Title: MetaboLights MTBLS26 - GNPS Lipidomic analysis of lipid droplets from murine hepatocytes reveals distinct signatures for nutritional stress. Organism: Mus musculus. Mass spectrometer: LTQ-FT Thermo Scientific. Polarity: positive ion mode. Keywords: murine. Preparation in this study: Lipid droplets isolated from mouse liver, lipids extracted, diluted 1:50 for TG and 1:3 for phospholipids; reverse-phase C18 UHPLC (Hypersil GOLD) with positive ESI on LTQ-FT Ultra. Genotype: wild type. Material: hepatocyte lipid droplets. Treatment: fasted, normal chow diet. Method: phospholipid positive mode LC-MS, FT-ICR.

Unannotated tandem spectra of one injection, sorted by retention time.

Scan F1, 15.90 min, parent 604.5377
peak_list <- data.frame(mz = c(149.0356, 163.1427, 247.1832, 248.1960, 263.1522, 264.2291, 265.1963, 266.2028, 319.2031, 321.2000, 339.2367, 340.2813, 529.4188, 586.6013),
  h = c(119, 77, 308, 71, 86, 177, 999, 242, 110, 197, 284, 101, 152, 76))

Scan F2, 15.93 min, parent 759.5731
peak_list <- data.frame(mz = c(183.9900, 184.8471, 503.1811, 700.1642),
  h = c(999, 318, 88, 115))

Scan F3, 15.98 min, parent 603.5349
peak_list <- data.frame(mz = c(149.0478, 163.0113, 245.1739, 247.1952, 262.1922, 263.1338, 264.2429, 265.1838, 319.2191, 320.2686, 321.2207, 339.2692, 341.2415, 529.4473),
  h = c(108, 93, 64, 333, 61, 133, 90, 999, 134, 67, 160, 404, 72, 181))

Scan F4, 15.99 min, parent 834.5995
peak_list <- data.frame(mz = c(506.3394, 524.3915, 550.0465, 551.2835, 553.3610, 645.4011, 650.3275, 651.5024, 693.5933, 773.9778, 774.7503, 775.5590, 816.6862),
  h = c(33, 70, 60, 30, 54, 70, 49, 192, 162, 208, 224, 999, 34))

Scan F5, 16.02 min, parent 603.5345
peak_list <- data.frame(mz = c(149.0190, 163.0712, 177.0366, 247.1688, 262.2376, 263.1604, 264.1727, 265.1826, 319.1964, 321.2281, 339.2543, 341.2718, 529.3977, 584.4582),
  h = c(120, 85, 61, 244, 50, 134, 91, 999, 149, 150, 361, 97, 194, 54))

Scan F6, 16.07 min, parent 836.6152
peak_list <- data.frame(mz = c(336.3337, 506.7088, 524.5625, 526.5458, 550.4424, 552.2774, 581.5125, 621.6773, 651.3969, 652.7642, 695.4122, 695.9193, 753.5921, 776.4755),
  h = c(80, 130, 338, 118, 61, 89, 123, 125, 999, 75, 219, 76, 122, 83))

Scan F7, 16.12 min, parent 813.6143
peak_list <- data.frame(mz = c(183.9767, 184.9302, 185.9310, 187.1860, 526.3959, 527.3661, 528.2266, 529.3396, 715.5021),
  h = c(999, 305, 202, 43, 23, 27, 29, 22, 20))

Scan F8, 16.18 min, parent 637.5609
peak_list <- data.frame(mz = c(225.0000, 307.3680, 309.1618, 327.3544, 337.3162, 338.2788, 339.3936, 340.3109, 356.8982, 365.8130, 537.3391, 602.4841, 619.5502, 620.4747),
  h = c(33, 28, 48, 26, 152, 134, 42, 146, 24, 41, 40, 603, 95, 999))

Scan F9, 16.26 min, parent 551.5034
peak_list <- data.frame(mz = c(136.9771, 139.0481, 151.0152, 165.0831, 179.2105, 221.0984, 239.0113, 257.1581, 295.2240, 297.1691),
  h = c(123, 28, 125, 79, 24, 137, 999, 44, 48, 53))

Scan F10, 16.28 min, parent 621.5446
peak_list <- data.frame(mz = c(247.2721, 264.2304, 265.1571, 283.1548, 321.2164, 337.2445, 339.1882, 341.2318, 511.5440, 529.4069, 547.4844, 585.5839, 602.4896, 603.4379),
  h = c(66, 25, 166, 99, 30, 32, 599, 61, 63, 379, 160, 43, 89, 999))

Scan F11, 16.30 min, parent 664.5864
peak_list <- data.frame(mz = c(199.2162, 313.3041, 327.1818, 341.6733, 367.3605, 552.4156, 608.2291, 629.3313, 647.3943, 648.0000),
  h = c(94, 288, 30, 84, 180, 171, 394, 597, 999, 33))

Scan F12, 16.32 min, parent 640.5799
peak_list <- data.frame(mz = c(188.0888, 283.2706, 311.0947, 339.1588, 340.3093, 341.2946, 342.2809, 359.1825, 360.2006, 594.7102, 603.7231, 605.6136, 622.5134, 623.3881),
  h = c(158, 234, 160, 202, 652, 289, 323, 206, 145, 118, 124, 906, 999, 703))

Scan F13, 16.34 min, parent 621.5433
peak_list <- data.frame(mz = c(247.1576, 264.2735, 265.1645, 283.1713, 321.2115, 337.3178, 339.2381, 341.4102, 511.4109, 529.4536, 547.4648, 585.5787, 602.5274, 603.4453),
  h = c(33, 35, 129, 42, 30, 70, 508, 32, 86, 329, 122, 74, 157, 999))

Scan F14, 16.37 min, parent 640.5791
peak_list <- data.frame(mz = c(318.3651, 338.3293, 340.2077, 341.1583, 342.1766, 359.0985, 367.3606, 465.4113, 479.3284, 603.4324, 604.6823, 605.6994, 622.7020, 623.3090),
  h = c(171, 155, 455, 524, 284, 479, 134, 487, 223, 461, 340, 999, 482, 538))

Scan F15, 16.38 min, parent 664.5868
peak_list <- data.frame(mz = c(339.7629, 342.2311, 351.2727, 367.3239, 383.2372, 528.5942, 551.4060, 552.4545, 607.2319, 608.1208, 629.5776, 646.5823, 647.5263),
  h = c(81, 98, 26, 57, 98, 104, 61, 24, 83, 328, 192, 206, 999))

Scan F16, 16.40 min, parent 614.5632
peak_list <- data.frame(mz = c(264.2356, 265.2435, 266.3207, 304.1619, 327.2539, 328.3239, 357.2789, 359.2862, 360.3928, 378.3648, 391.4635, 582.5942, 596.6398, 597.4085),
  h = c(999, 348, 500, 225, 194, 111, 110, 440, 277, 526, 232, 160, 463, 164))

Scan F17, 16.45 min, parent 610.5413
peak_list <- data.frame(mz = c(221.9880, 262.2516, 263.1895, 280.9098, 306.2843, 313.2155, 337.2297, 339.2979, 355.1051, 554.6818, 575.3950, 576.7126, 592.7703, 593.3472),
  h = c(24, 391, 84, 32, 26, 999, 401, 89, 123, 39, 514, 22, 123, 158))

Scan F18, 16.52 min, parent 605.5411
peak_list <- data.frame(mz = c(247.1936, 248.2006, 264.2487, 265.1715, 266.1913, 267.2123, 321.2611, 322.2537, 340.2552, 341.2629, 530.4272, 531.4539, 586.4335, 587.4495),
  h = c(281, 235, 610, 999, 819, 203, 149, 163, 301, 148, 174, 163, 142, 164))

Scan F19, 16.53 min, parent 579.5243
peak_list <- data.frame(mz = c(134.9825, 151.0871, 239.0921, 240.1002, 241.0630, 247.2303, 248.1580, 265.1517, 266.2064, 267.1788, 313.2216, 314.2542, 322.2557, 505.5769),
  h = c(122, 117, 271, 250, 123, 200, 255, 639, 999, 334, 169, 251, 149, 118))

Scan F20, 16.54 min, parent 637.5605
peak_list <- data.frame(mz = c(298.6824, 310.2040, 337.2085, 338.3450, 339.3426, 340.2127, 353.3211, 370.3624, 494.5461, 544.3752, 551.3238, 602.5795, 619.4438, 620.5837),
  h = c(43, 62, 122, 132, 56, 221, 163, 58, 46, 67, 50, 853, 456, 999))

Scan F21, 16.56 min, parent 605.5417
peak_list <- data.frame(mz = c(247.2163, 248.2092, 264.2553, 265.1702, 266.1856, 267.1793, 321.2053, 339.2800, 340.2313, 341.2719, 530.4671, 531.4922, 586.4843, 587.4588),
  h = c(248, 209, 552, 999, 647, 215, 129, 131, 268, 183, 136, 169, 160, 204))

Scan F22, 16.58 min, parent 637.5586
peak_list <- data.frame(mz = c(218.1659, 229.2754, 309.0662, 311.1944, 337.1870, 339.1671, 353.2665, 367.3848, 563.6444, 602.4857, 618.5754, 619.5648, 620.4377, 628.5896),
  h = c(106, 87, 173, 165, 549, 301, 101, 157, 80, 999, 260, 722, 797, 89))

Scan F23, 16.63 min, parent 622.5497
peak_list <- data.frame(mz = c(247.2278, 265.1611, 266.2740, 283.1198, 338.3337, 339.2306, 340.2107, 512.4146, 529.4639, 530.4575, 547.4642, 548.4760, 603.4556, 604.4547),
  h = c(46, 100, 71, 64, 42, 294, 272, 70, 100, 336, 54, 130, 214, 999))

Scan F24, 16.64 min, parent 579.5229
peak_list <- data.frame(mz = c(134.9844, 149.0147, 239.1002, 240.0260, 241.1347, 247.1286, 248.2204, 249.2344, 265.2260, 266.1913, 267.3272, 314.2956, 323.3611, 505.4629),
  h = c(185, 174, 289, 372, 149, 199, 298, 216, 704, 999, 425, 217, 136, 157))

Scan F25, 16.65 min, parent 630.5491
peak_list <- data.frame(mz = c(245.2419, 262.2314, 263.1611, 264.1612, 293.2056, 319.2281, 347.2800, 349.2216, 367.3644, 555.4888, 573.3936, 574.5234, 611.4442, 612.4592),
  h = c(288, 371, 846, 999, 869, 816, 322, 318, 266, 497, 493, 323, 812, 631))

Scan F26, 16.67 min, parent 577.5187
peak_list <- data.frame(mz = c(135.0016, 136.9448, 149.0308, 151.1293, 162.9933, 165.1453, 177.1493, 239.0578, 247.2829, 264.2011, 265.1402, 313.2160, 321.2372, 503.5246),
  h = c(125, 77, 101, 67, 82, 72, 29, 303, 246, 49, 999, 288, 134, 94))

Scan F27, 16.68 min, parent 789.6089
peak_list <- data.frame(mz = c(183.9861, 184.9894, 186.0095, 187.1745, 526.2798),
  h = c(999, 328, 250, 39, 23))

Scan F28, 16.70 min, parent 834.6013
peak_list <- data.frame(mz = c(361.1566, 382.3515, 484.5693, 531.3831, 552.4491, 556.4831, 558.3394, 575.6326, 580.4111, 621.2769, 651.3246, 655.4373, 738.5869, 817.8063),
  h = c(187, 163, 160, 225, 214, 290, 140, 178, 193, 134, 999, 329, 156, 140))

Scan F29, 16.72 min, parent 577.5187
peak_list <- data.frame(mz = c(135.0368, 136.9622, 149.0381, 151.0133, 163.0038, 165.1894, 221.1339, 239.0217, 247.1658, 264.2186, 265.1856, 313.3356, 321.2086, 503.3944),
  h = c(112, 44, 100, 84, 85, 79, 46, 284, 308, 84, 999, 287, 86, 111))

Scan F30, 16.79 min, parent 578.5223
peak_list <- data.frame(mz = c(134.9955, 149.0117, 150.9907, 163.0059, 239.0436, 240.0429, 247.1796, 248.1780, 265.1740, 266.1827, 313.1839, 314.3286, 321.2302, 504.3727),
  h = c(126, 124, 102, 83, 289, 135, 270, 130, 999, 486, 242, 158, 140, 103))

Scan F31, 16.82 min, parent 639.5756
peak_list <- data.frame(mz = c(303.2294, 337.2035, 338.2458, 339.2149, 340.2276, 341.2859, 342.2382, 359.2226, 603.4041, 604.4649, 620.2096, 620.7549, 621.4332, 622.4882),
  h = c(43, 213, 183, 999, 555, 392, 307, 142, 527, 711, 55, 104, 395, 617))

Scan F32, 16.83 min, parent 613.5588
peak_list <- data.frame(mz = c(148.9882, 212.8933, 262.2046, 264.2603, 265.2722, 277.3391, 327.2834, 340.4169, 343.2568, 539.6382, 568.4706, 595.5389, 596.5443, 613.5541),
  h = c(29, 35, 67, 999, 484, 117, 56, 44, 31, 29, 29, 60, 42, 30))

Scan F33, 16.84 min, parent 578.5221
peak_list <- data.frame(mz = c(134.9996, 149.0345, 151.0087, 163.0984, 239.0332, 240.0714, 247.1818, 248.2037, 265.1754, 266.1825, 313.2567, 314.1996, 321.1798, 504.5231),
  h = c(121, 116, 90, 95, 274, 117, 227, 133, 999, 444, 256, 161, 130, 106))

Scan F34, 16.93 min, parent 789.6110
peak_list <- data.frame(mz = c(183.9638, 184.9763, 185.9739, 187.0620, 525.2700),
  h = c(999, 342, 222, 37, 21))

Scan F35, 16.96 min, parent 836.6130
peak_list <- data.frame(mz = c(524.3469, 550.5964, 552.3660, 555.3539, 651.4366, 656.6844, 694.4569, 695.6317, 738.6353, 776.3949, 777.4645, 818.4597, 819.6748, 836.6252),
  h = c(72, 60, 122, 131, 999, 67, 67, 53, 62, 227, 198, 68, 53, 240))

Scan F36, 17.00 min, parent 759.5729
peak_list <- data.frame(mz = c(184.0476, 485.1457, 520.4489, 523.5328, 716.7825),
  h = c(999, 86, 110, 85, 159))

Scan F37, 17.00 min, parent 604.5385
peak_list <- data.frame(mz = c(149.0386, 163.0361, 247.1785, 263.1391, 264.2198, 265.1725, 266.1636, 319.1835, 321.2142, 339.2397, 340.3088, 341.2483, 529.4117, 586.4894),
  h = c(128, 110, 293, 148, 511, 999, 219, 213, 155, 310, 113, 113, 156, 185))

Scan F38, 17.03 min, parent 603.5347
peak_list <- data.frame(mz = c(149.0134, 163.0049, 245.1586, 247.1712, 262.1571, 263.1690, 264.1724, 265.1356, 319.2322, 321.2380, 339.2472, 341.2681, 529.4293, 584.3823),
  h = c(116, 88, 76, 310, 161, 157, 67, 999, 163, 120, 396, 157, 176, 89))

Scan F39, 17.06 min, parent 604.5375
peak_list <- data.frame(mz = c(149.0058, 247.1542, 263.1631, 264.1997, 265.1654, 266.1810, 319.2015, 321.2602, 339.2316, 340.3247, 341.2942, 529.4355, 530.4282, 586.4447),
  h = c(147, 323, 195, 982, 999, 273, 222, 186, 347, 179, 127, 135, 97, 333))

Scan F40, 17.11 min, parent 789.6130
peak_list <- data.frame(mz = c(183.9754, 184.9533, 185.9966, 186.9864),
  h = c(999, 319, 219, 35))

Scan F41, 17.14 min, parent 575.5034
peak_list <- data.frame(mz = c(135.0134, 146.9624, 149.1290, 161.0072, 163.1094, 175.0624, 237.0919, 239.0481, 245.2113, 263.1183, 265.2505, 313.2297, 319.1921, 501.4821),
  h = c(138, 98, 176, 110, 204, 211, 121, 177, 244, 521, 157, 463, 999, 209))

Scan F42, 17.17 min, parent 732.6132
peak_list <- data.frame(mz = c(183.9285, 201.1979, 235.1174, 411.4512, 435.3390, 437.2357, 461.3094, 463.4063, 571.4623, 573.3674, 599.3369, 697.6910, 714.6467, 715.4920),
  h = c(106, 26, 26, 22, 104, 119, 22, 134, 223, 42, 199, 64, 49, 999))

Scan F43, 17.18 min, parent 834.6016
peak_list <- data.frame(mz = c(479.1918, 489.3640, 524.3323, 541.5204, 550.3810, 577.7212, 619.4550, 620.4404, 651.4982, 766.4987, 774.3760, 775.4783, 816.9269, 817.6241),
  h = c(58, 62, 67, 90, 222, 59, 57, 100, 220, 48, 150, 999, 79, 88))

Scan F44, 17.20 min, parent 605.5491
peak_list <- data.frame(mz = c(247.1307, 264.2390, 265.2209, 266.1913, 267.1364, 282.2332, 293.1983, 321.2473, 339.2201, 340.3026, 341.3075, 574.5090, 586.4011, 587.4315),
  h = c(97, 999, 523, 173, 51, 79, 119, 56, 63, 117, 83, 57, 395, 149))

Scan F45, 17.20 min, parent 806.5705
peak_list <- data.frame(mz = c(183.9566, 264.1367, 283.2663, 293.3582, 311.2018, 461.3974, 511.2375, 623.8065, 626.5125, 651.5366, 747.3447, 788.2776, 788.7935, 789.5798),
  h = c(999, 54, 39, 32, 30, 120, 38, 27, 26, 121, 165, 42, 26, 56))

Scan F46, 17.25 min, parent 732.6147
peak_list <- data.frame(mz = c(184.0576, 235.2494, 241.1251, 404.2512, 435.1977, 437.5182, 461.3471, 463.4360, 465.4544, 478.9892, 571.3782, 599.6065, 697.5665, 715.5001),
  h = c(139, 154, 172, 77, 193, 89, 127, 182, 214, 53, 106, 80, 159, 999))

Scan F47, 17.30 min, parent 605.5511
peak_list <- data.frame(mz = c(247.1720, 264.2057, 265.1833, 266.2042, 267.1368, 282.2128, 293.2031, 321.1950, 340.2828, 341.2620, 531.5656, 574.5363, 586.3881, 587.3883),
  h = c(82, 999, 476, 93, 54, 59, 112, 49, 102, 93, 43, 56, 329, 152))

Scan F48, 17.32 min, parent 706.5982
peak_list <- data.frame(mz = c(407.3492, 409.2934, 411.3759, 435.2950, 437.3497, 461.3999, 463.2942, 465.3168, 519.4541, 545.3637, 573.5041, 601.5331, 671.5084, 689.4300),
  h = c(83, 659, 135, 435, 182, 98, 999, 244, 160, 913, 554, 83, 252, 919))

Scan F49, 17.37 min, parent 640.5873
peak_list <- data.frame(mz = c(207.0546, 300.0796, 311.2816, 339.3292, 341.1788, 359.0441, 384.3633, 398.4068, 524.4083, 549.4044, 605.5197, 622.6931, 623.3636),
  h = c(51, 145, 58, 129, 147, 268, 72, 39, 30, 37, 258, 999, 24))

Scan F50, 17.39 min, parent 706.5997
peak_list <- data.frame(mz = c(407.3196, 409.2525, 411.3508, 435.2738, 437.3196, 439.4303, 463.3225, 465.4538, 491.4854, 519.5493, 545.3776, 573.4549, 671.4848, 689.4045),
  h = c(72, 520, 194, 383, 166, 68, 999, 176, 82, 129, 819, 476, 183, 899))

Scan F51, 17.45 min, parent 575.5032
peak_list <- data.frame(mz = c(134.9943, 149.0141, 161.0046, 163.1010, 175.0652, 177.1182, 237.1323, 239.0326, 245.1404, 263.2467, 301.1953, 313.1968, 319.2177, 501.4554),
  h = c(163, 158, 150, 215, 172, 149, 187, 253, 260, 660, 135, 688, 999, 308))

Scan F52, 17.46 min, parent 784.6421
peak_list <- data.frame(mz = c(184.1013, 247.1345, 447.1818, 463.4546, 480.3800, 487.1639, 489.4670, 501.3223, 502.2666, 606.5492, 622.3414, 725.6115, 766.6453, 767.6718),
  h = c(623, 478, 47, 30, 275, 261, 149, 105, 481, 467, 203, 999, 205, 986))

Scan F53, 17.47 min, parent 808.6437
peak_list <- data.frame(mz = c(183.8769, 463.2679, 625.4528, 749.4056, 791.4211, 791.9556),
  h = c(44, 161, 134, 999, 82, 27))

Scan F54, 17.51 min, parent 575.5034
peak_list <- data.frame(mz = c(134.9830, 148.9987, 161.0645, 163.0099, 175.0986, 177.1116, 237.1283, 239.0333, 245.0994, 263.1562, 265.1621, 313.2016, 319.1904, 501.5343),
  h = c(138, 172, 134, 206, 197, 125, 174, 225, 303, 686, 166, 526, 999, 296))

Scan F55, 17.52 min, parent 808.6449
peak_list <- data.frame(mz = c(184.0520, 463.4747, 489.3088, 511.5268, 567.4238, 625.4921, 749.3608, 749.9379, 773.7908, 791.5435),
  h = c(62, 198, 27, 21, 25, 115, 999, 32, 29, 83))

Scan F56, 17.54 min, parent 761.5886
peak_list <- data.frame(mz = c(183.9861, 185.0040, 600.4544, 744.6119),
  h = c(999, 153, 23, 104))

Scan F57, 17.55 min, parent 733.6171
peak_list <- data.frame(mz = c(184.1147, 435.2712, 436.2866, 437.2733, 438.3849, 462.3294, 463.3985, 464.3283, 546.3669, 571.4352, 572.4486, 600.4396, 698.4481, 716.4351),
  h = c(49, 96, 130, 49, 99, 96, 73, 170, 48, 70, 287, 128, 120, 999))

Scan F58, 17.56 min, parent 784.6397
peak_list <- data.frame(mz = c(183.9902, 185.1574, 463.4601, 489.3549, 528.5627, 547.3522, 601.3877, 710.3846, 767.6743),
  h = c(388, 557, 356, 947, 316, 440, 773, 436, 999))

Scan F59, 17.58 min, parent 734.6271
peak_list <- data.frame(mz = c(183.9538, 201.2023, 435.2046, 437.2256, 463.3140, 464.4226, 465.8539, 496.3140, 573.4385, 574.3708, 601.4332, 605.2811, 699.4802, 717.4413),
  h = c(999, 34, 37, 356, 418, 54, 45, 54, 686, 25, 110, 26, 205, 675))

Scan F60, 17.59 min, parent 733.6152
peak_list <- data.frame(mz = c(435.2692, 436.2858, 437.2586, 438.3254, 461.3206, 462.1772, 463.3741, 464.3454, 466.4342, 571.4162, 572.5496, 600.4420, 698.5643, 716.5091),
  h = c(92, 89, 67, 111, 65, 61, 76, 119, 68, 60, 366, 73, 83, 999))

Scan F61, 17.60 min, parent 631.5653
peak_list <- data.frame(mz = c(252.2073, 262.1849, 264.2191, 265.2057, 282.2038, 293.2215, 349.2585, 366.3138, 367.2625, 408.3349, 600.5339, 601.5781, 612.4972, 613.5100),
  h = c(28, 88, 999, 210, 57, 57, 33, 31, 25, 22, 68, 32, 485, 188))

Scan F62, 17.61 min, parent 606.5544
peak_list <- data.frame(mz = c(148.9988, 247.1590, 264.2303, 265.2094, 266.2350, 267.1378, 275.2248, 293.1830, 321.2295, 341.2847, 349.3013, 531.4720, 587.4359, 588.3976),
  h = c(71, 152, 511, 999, 192, 119, 73, 288, 89, 181, 70, 95, 275, 167))

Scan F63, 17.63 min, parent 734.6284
peak_list <- data.frame(mz = c(184.0190, 245.1640, 435.1953, 437.3828, 438.4593, 439.4501, 463.3497, 465.4477, 489.8190, 573.4231, 577.5201, 601.4118, 699.4241, 717.3694),
  h = c(784, 51, 37, 551, 40, 80, 670, 171, 51, 999, 44, 72, 105, 830))

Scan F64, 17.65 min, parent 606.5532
peak_list <- data.frame(mz = c(149.0278, 247.1892, 264.2434, 265.1909, 266.2716, 267.1460, 275.1954, 293.2179, 321.2203, 341.2727, 349.2566, 531.4598, 587.4385, 588.5146),
  h = c(70, 149, 533, 999, 208, 113, 62, 271, 89, 162, 71, 97, 361, 162))

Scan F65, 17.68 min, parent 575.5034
peak_list <- data.frame(mz = c(134.9769, 149.0227, 161.1017, 163.1000, 175.0601, 189.0616, 237.1126, 239.0932, 245.1604, 263.1571, 265.1845, 313.1790, 319.1750, 501.4251),
  h = c(112, 174, 129, 188, 166, 140, 126, 179, 248, 654, 171, 521, 999, 252))

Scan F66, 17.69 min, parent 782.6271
peak_list <- data.frame(mz = c(263.9871, 425.4615, 437.4687, 487.4697, 510.4643, 543.5961, 599.4919, 600.3054, 602.3168, 608.3837, 624.6945, 722.3122, 723.2925, 723.9779),
  h = c(71, 95, 220, 80, 119, 139, 179, 69, 499, 66, 155, 74, 999, 116))

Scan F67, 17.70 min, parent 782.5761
peak_list <- data.frame(mz = c(184.0933, 194.0067, 227.2408, 264.1774, 437.3385, 466.4637, 479.2602, 511.1658, 595.4490, 599.2651, 602.5323, 620.5725, 627.6700, 723.4806),
  h = c(253, 67, 145, 314, 331, 105, 132, 58, 72, 205, 367, 78, 204, 999))

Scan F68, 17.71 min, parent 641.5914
peak_list <- data.frame(mz = c(251.2755, 269.1274, 293.1401, 311.3436, 313.3298, 329.1403, 337.4150, 339.1913, 355.3781, 359.2727, 361.4164, 385.2285, 549.7253, 623.6685),
  h = c(172, 178, 169, 530, 276, 155, 159, 417, 809, 999, 276, 198, 230, 692))

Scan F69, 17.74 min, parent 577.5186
peak_list <- data.frame(mz = c(134.9605, 149.0086, 150.9865, 163.0004, 165.0363, 239.0286, 247.1608, 264.1576, 265.1592, 297.2661, 313.2060, 320.2410, 321.3185, 503.4336),
  h = c(91, 113, 76, 92, 69, 261, 245, 57, 999, 51, 329, 47, 153, 166))

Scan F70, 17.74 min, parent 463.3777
peak_list <- data.frame(mz = c(121.0028, 126.9451, 132.9704, 134.9903, 149.0048, 161.0243, 163.0390, 175.0478, 189.0558, 201.0594, 245.1197, 263.1279, 319.1880, 389.2747),
  h = c(326, 519, 200, 308, 267, 223, 305, 282, 198, 279, 340, 999, 964, 216))

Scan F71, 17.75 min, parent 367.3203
peak_list <- data.frame(mz = c(94.9483, 96.9195, 106.8944, 108.9630, 110.9503, 120.9470, 122.9432, 135.0079, 149.0324, 163.0345, 177.0193, 275.1627, 293.2056, 349.2476),
  h = c(365, 194, 126, 332, 129, 295, 236, 447, 269, 171, 135, 646, 999, 213))

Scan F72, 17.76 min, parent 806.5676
peak_list <- data.frame(mz = c(184.0515, 232.0822, 461.0332, 496.4042, 533.3383, 550.3724, 575.6230, 623.4095, 626.5803, 651.6070, 747.5015, 771.5717, 788.9205, 789.7039),
  h = c(999, 28, 42, 28, 196, 81, 32, 116, 47, 93, 188, 30, 38, 47))

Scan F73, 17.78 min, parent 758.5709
peak_list <- data.frame(mz = c(183.9547, 437.4189, 461.3160, 463.3050, 465.3293, 491.3909, 571.3951, 573.2871, 597.4150, 599.3199, 601.3967, 723.4258, 741.4623, 742.0311),
  h = c(741, 35, 119, 251, 31, 24, 73, 23, 316, 26, 21, 100, 999, 40))

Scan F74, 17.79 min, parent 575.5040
peak_list <- data.frame(mz = c(135.0665, 149.0095, 161.0146, 162.9914, 177.1678, 237.1535, 239.0634, 245.1001, 252.2352, 263.1185, 301.2484, 313.2183, 319.2139, 501.4415),
  h = c(167, 177, 167, 242, 140, 147, 273, 279, 144, 713, 171, 549, 999, 225))

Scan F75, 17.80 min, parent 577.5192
peak_list <- data.frame(mz = c(134.9827, 149.1418, 151.0424, 163.0123, 165.0352, 239.0797, 247.1801, 264.1845, 265.1593, 313.2907, 319.2166, 320.1879, 321.3408, 503.4367),
  h = c(110, 125, 89, 65, 81, 303, 312, 79, 999, 251, 62, 88, 176, 145))

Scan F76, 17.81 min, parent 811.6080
peak_list <- data.frame(mz = c(183.9448, 185.0934, 264.1782, 465.4307, 555.2277, 597.5225, 630.5237, 631.5125, 632.5356, 648.5123, 649.4585, 752.4654, 793.5531, 794.6692),
  h = c(999, 204, 100, 121, 202, 158, 466, 706, 96, 171, 225, 232, 145, 182))

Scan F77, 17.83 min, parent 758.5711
peak_list <- data.frame(mz = c(183.9499, 261.1279, 437.3192, 459.2904, 461.2375, 463.2753, 465.2759, 489.2721, 571.3757, 573.4463, 597.3918, 599.3414, 723.4982, 741.4595),
  h = c(725, 36, 52, 24, 84, 191, 29, 29, 71, 26, 332, 27, 87, 999))

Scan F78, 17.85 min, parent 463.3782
peak_list <- data.frame(mz = c(108.9665, 120.9657, 126.9235, 132.9855, 135.0022, 149.0204, 161.0004, 163.0156, 175.0341, 177.0493, 201.0484, 245.1131, 263.1292, 319.2000),
  h = c(210, 283, 454, 168, 296, 266, 221, 350, 270, 170, 266, 396, 999, 945))

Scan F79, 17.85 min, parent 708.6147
peak_list <- data.frame(mz = c(263.1288, 409.2711, 411.2720, 435.2819, 437.2859, 439.3582, 463.3035, 465.2977, 491.4134, 519.4269, 547.4017, 575.4340, 663.2916, 691.4210),
  h = c(78, 57, 999, 389, 336, 26, 634, 113, 98, 57, 942, 340, 44, 137))

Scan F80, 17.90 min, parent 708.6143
peak_list <- data.frame(mz = c(263.0734, 319.3331, 409.3472, 411.2730, 435.3486, 437.2819, 463.3433, 465.3349, 519.4260, 521.4318, 547.3946, 575.4312, 663.5653, 691.4764),
  h = c(59, 45, 75, 999, 452, 292, 779, 103, 81, 40, 825, 416, 45, 214))

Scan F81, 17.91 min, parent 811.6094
peak_list <- data.frame(mz = c(183.9840, 531.4390, 544.7419, 555.3638, 556.4769, 595.4124, 597.4589, 630.4868, 631.5113, 648.5730, 649.5878, 752.4534, 793.5150, 794.6161),
  h = c(999, 169, 81, 152, 116, 274, 193, 388, 699, 178, 239, 418, 299, 245))

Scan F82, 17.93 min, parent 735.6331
peak_list <- data.frame(mz = c(184.0380, 185.0347, 436.3184, 437.2964, 438.2360, 440.3422, 463.3510, 464.3271, 466.4375, 573.5051, 574.4366, 602.4870, 700.3997, 718.4495),
  h = c(145, 48, 64, 192, 334, 73, 265, 511, 38, 198, 999, 69, 94, 719))

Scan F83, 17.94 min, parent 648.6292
peak_list <- data.frame(mz = c(264.2165, 265.3056, 282.2957, 384.3031, 442.2807, 556.5521, 618.4727, 630.4915),
  h = c(160, 21, 61, 48, 45, 29, 110, 999))

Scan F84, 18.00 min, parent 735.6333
peak_list <- data.frame(mz = c(184.0540, 201.1924, 437.3304, 438.3253, 440.2684, 461.4161, 463.2970, 464.3611, 573.4370, 574.4382, 602.6376, 700.6496, 717.9124, 718.4576),
  h = c(139, 54, 303, 407, 72, 61, 370, 454, 342, 999, 90, 166, 54, 911))

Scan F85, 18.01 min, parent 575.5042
peak_list <- data.frame(mz = c(134.9833, 149.0023, 161.0329, 163.0608, 175.0348, 177.0800, 237.1124, 239.1748, 245.1510, 263.1355, 265.1774, 313.1676, 319.1837, 501.4311),
  h = c(160, 230, 164, 207, 201, 191, 252, 268, 351, 787, 192, 518, 999, 252))

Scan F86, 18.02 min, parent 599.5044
peak_list <- data.frame(mz = c(161.0633, 162.9937, 175.0854, 177.0530, 189.0348, 245.1079, 263.1255, 313.1816, 317.1895, 319.2060, 337.2436, 339.2230, 525.4347, 543.3238),
  h = c(148, 199, 210, 131, 124, 237, 735, 458, 190, 999, 331, 218, 270, 195))

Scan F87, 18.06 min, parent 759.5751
peak_list <- data.frame(mz = c(184.1026, 185.0119, 390.4543, 490.5414, 517.4579, 572.7434, 597.4476, 598.3716, 741.1539, 742.5099, 743.0332),
  h = c(999, 360, 21, 27, 62, 21, 21, 38, 38, 236, 41))

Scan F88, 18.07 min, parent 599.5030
peak_list <- data.frame(mz = c(161.0033, 163.0396, 175.0361, 189.0271, 245.1395, 263.1694, 313.2284, 317.1941, 319.2027, 337.2025, 339.2461, 507.5239, 525.4167, 543.4220),
  h = c(162, 161, 193, 137, 271, 697, 417, 192, 999, 379, 228, 125, 270, 212))

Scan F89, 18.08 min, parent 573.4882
peak_list <- data.frame(mz = c(134.9846, 149.0250, 163.0136, 175.0205, 219.0891, 237.1042, 245.1651, 263.1326, 311.2126, 313.2013, 317.2459, 319.1865, 337.2308, 499.4122),
  h = c(250, 302, 267, 215, 208, 700, 232, 729, 352, 402, 215, 999, 440, 296))

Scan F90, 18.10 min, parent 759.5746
peak_list <- data.frame(mz = c(184.0667, 185.1701, 437.1074, 462.4995, 477.4728, 598.4142, 742.7375),
  h = c(999, 268, 286, 21, 60, 36, 192))

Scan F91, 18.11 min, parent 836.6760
peak_list <- data.frame(mz = c(491.2747, 539.2708, 541.2700, 543.3093, 569.5154, 571.4164, 595.4706, 597.4125, 621.3585, 622.4612, 651.5022, 777.6454, 801.6752, 819.4915),
  h = c(142, 132, 199, 174, 127, 170, 278, 256, 99, 93, 143, 101, 106, 999))
